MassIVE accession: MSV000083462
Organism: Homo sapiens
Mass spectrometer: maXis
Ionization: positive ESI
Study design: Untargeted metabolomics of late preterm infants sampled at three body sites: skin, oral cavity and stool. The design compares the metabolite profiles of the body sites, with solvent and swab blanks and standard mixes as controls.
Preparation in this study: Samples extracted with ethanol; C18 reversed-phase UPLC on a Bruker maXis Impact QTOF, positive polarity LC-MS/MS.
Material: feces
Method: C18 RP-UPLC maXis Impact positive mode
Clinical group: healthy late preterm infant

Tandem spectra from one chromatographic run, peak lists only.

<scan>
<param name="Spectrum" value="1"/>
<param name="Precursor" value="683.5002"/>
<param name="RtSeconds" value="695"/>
<MZ>117.091 157.106 175.133 215.146 351.224 366.142 380.248 380.752 389.254 409.272 438.295 438.794 447.293 467.312 496.329 496.831 505.333 525.357 563.377 621.417 679.466 680.464</MZ>
<rel_int>65.04 46.92 76.22 37.23 49.17 47.39 78.76 39.01 100.00 66.36 97.75 56.49 87.60 85.64 74.27 37.82 55.03 55.76 66.06 46.63 62.65 46.48</rel_int>
</scan>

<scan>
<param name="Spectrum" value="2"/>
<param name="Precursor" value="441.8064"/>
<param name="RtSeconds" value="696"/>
<MZ>179.067 259.036 315.104 333.109 389.167 438.510 439.505</MZ>
<rel_int>78.42 37.26 39.99 38.43 67.82 38.04 100.00</rel_int>
</scan>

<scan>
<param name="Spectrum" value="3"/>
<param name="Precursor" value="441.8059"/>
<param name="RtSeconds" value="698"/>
<MZ>115.964 179.069 389.169 439.508</MZ>
<rel_int>79.74 72.31 54.74 100.00</rel_int>
</scan>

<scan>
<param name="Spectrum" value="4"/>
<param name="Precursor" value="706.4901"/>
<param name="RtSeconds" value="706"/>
<MZ>117.091 175.135 186.130 331.208 365.138 366.141 380.251 389.251 409.268 438.290 447.294 467.310 496.330 505.338 525.352 554.372 554.873 563.380 621.424 679.467 680.474 706.488</MZ>
<rel_int>5.13 5.73 4.24 2.95 32.15 7.70 4.94 6.69 9.16 9.52 8.92 6.86 4.70 5.57 7.46 6.26 3.24 3.72 6.79 5.97 2.97 100.00</rel_int>
</scan>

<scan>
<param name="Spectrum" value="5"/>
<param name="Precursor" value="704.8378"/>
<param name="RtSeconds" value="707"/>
<MZ>117.091 157.122 175.135 186.128 342.223 365.139 371.244 380.247 389.255 409.269 409.768 438.291 447.298 467.316 496.335 496.837 505.341 554.880 563.387 612.425 621.423 679.453</MZ>
<rel_int>16.15 12.37 25.32 13.62 11.44 100.00 14.21 20.52 21.28 16.48 14.72 18.33 21.62 24.05 21.95 18.33 22.62 11.27 24.05 11.27 33.13 16.91</rel_int>
</scan>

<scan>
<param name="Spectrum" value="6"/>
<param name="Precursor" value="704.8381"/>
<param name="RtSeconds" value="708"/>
<MZ>117.092 175.137 233.176 365.139 366.141 389.257 409.275 409.771 438.293 438.788 447.298 467.311 467.814 496.334 505.336 506.339 525.357 525.859 554.383 563.376 621.421 679.464</MZ>
<rel_int>49.68 27.39 29.49 100.00 27.00 28.56 39.97 34.08 50.20 28.17 51.51 28.05 35.52 38.40 51.51 21.50 24.24 21.75 28.05 41.16 29.49 42.99</rel_int>
</scan>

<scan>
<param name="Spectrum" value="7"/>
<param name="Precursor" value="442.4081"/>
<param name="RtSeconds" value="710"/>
<MZ>115.966 179.068 259.036 315.090 389.168 439.510 442.409</MZ>
<rel_int>17.55 14.81 22.55 22.38 19.79 32.01 100.00</rel_int>
</scan>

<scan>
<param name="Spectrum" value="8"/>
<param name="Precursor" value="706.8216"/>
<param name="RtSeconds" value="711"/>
<MZ>99.081 117.092 175.133 365.139 366.142 380.248 389.254 409.271 438.290 438.795 447.294 467.313 467.816 496.336 497.339 505.336 525.357 554.378 563.375 621.426 679.462 706.823</MZ>
<rel_int>5.47 8.07 4.88 27.00 5.65 9.59 6.47 7.81 10.30 4.95 12.55 11.83 7.43 10.96 4.19 8.11 9.18 6.22 7.13 7.91 10.41 100.00</rel_int>
</scan>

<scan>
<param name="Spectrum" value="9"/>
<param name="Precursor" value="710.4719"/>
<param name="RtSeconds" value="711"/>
<MZ>174.074 232.112 233.117 307.100 365.137 366.142 481.216 597.322 621.423 655.349 679.467 706.153 706.494 706.823 707.157 707.493 707.836 708.175 708.493</MZ>
<rel_int>5.81 6.88 3.97 4.22 45.39 9.50 3.15 3.23 5.98 3.11 3.81 4.91 21.66 100.00 72.51 31.45 7.82 3.73 4.05</rel_int>
</scan>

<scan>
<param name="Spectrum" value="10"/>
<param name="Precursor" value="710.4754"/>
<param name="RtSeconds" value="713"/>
<MZ>247.049 365.139 366.143 423.190 655.357 679.462 706.490 706.822 707.157 707.309 707.490 707.823</MZ>
<rel_int>3.03 25.95 8.03 4.08 3.03 6.34 11.58 100.00 67.14 3.55 18.29 7.20</rel_int>
</scan>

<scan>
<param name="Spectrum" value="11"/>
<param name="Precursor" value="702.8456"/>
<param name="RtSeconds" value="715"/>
<MZ>117.092 157.104 175.134 186.124 365.139 380.248 389.250 409.268 409.773 438.287 438.793 447.292 467.311 467.809 496.332 496.835 505.342 525.355 554.880 563.379 621.422 679.460</MZ>
<rel_int>80.52 45.41 49.44 42.41 58.74 74.51 66.75 56.30 39.40 68.90 58.74 80.66 100.00 39.67 66.21 56.88 66.46 82.96 37.11 49.29 74.80 61.77</rel_int>
</scan>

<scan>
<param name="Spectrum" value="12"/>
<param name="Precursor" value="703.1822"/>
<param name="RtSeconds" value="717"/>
<MZ>99.081 117.091 175.134 186.126 351.231 351.730 365.136 380.248 389.251 409.270 438.290 438.791 447.295 467.311 467.809 496.335 505.337 525.352 554.370 563.375 621.419 679.464</MZ>
<rel_int>37.06 57.42 40.84 62.06 45.92 33.72 100.00 81.25 87.06 77.93 82.57 42.72 59.42 66.41 39.38 44.78 81.10 40.26 34.74 42.87 47.97 36.62</rel_int>
</scan>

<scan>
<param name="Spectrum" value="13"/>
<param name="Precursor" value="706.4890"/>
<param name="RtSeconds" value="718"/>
<MZ>117.092 175.134 186.125 232.114 351.227 365.139 366.142 371.242 380.247 389.252 409.268 438.290 447.295 467.313 467.815 496.332 496.831 505.336 563.377 621.417 679.464 706.489</MZ>
<rel_int>5.62 3.73 2.61 2.18 2.58 16.25 3.52 3.52 3.86 6.40 5.41 6.87 7.04 5.43 3.22 3.26 3.45 4.40 4.42 5.88 4.49 100.00</rel_int>
</scan>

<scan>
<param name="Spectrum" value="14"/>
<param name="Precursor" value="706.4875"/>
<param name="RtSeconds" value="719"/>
<MZ>117.091 186.125 351.226 365.137 366.144 380.249 389.253 409.270 409.773 438.292 438.792 447.296 467.312 496.336 505.334 525.352 554.372 563.373 621.418 622.422 679.456 706.487</MZ>
<rel_int>4.16 2.20 2.82 14.00 3.24 3.80 4.05 4.75 2.92 5.58 3.17 7.63 6.96 4.53 3.81 4.95 3.96 4.54 4.86 2.39 4.79 100.00</rel_int>
</scan>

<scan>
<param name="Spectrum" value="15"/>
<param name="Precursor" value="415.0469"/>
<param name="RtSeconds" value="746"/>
<MZ>105.034 149.060 150.063 150.984 168.994 177.002 195.010 212.985 215.025 239.002 240.007 257.016 265.019 283.028</MZ>
<rel_int>38.11 100.00 7.63 23.77 7.66 3.57 7.95 15.88 3.04 22.42 4.30 4.30 6.26 26.64</rel_int>
</scan>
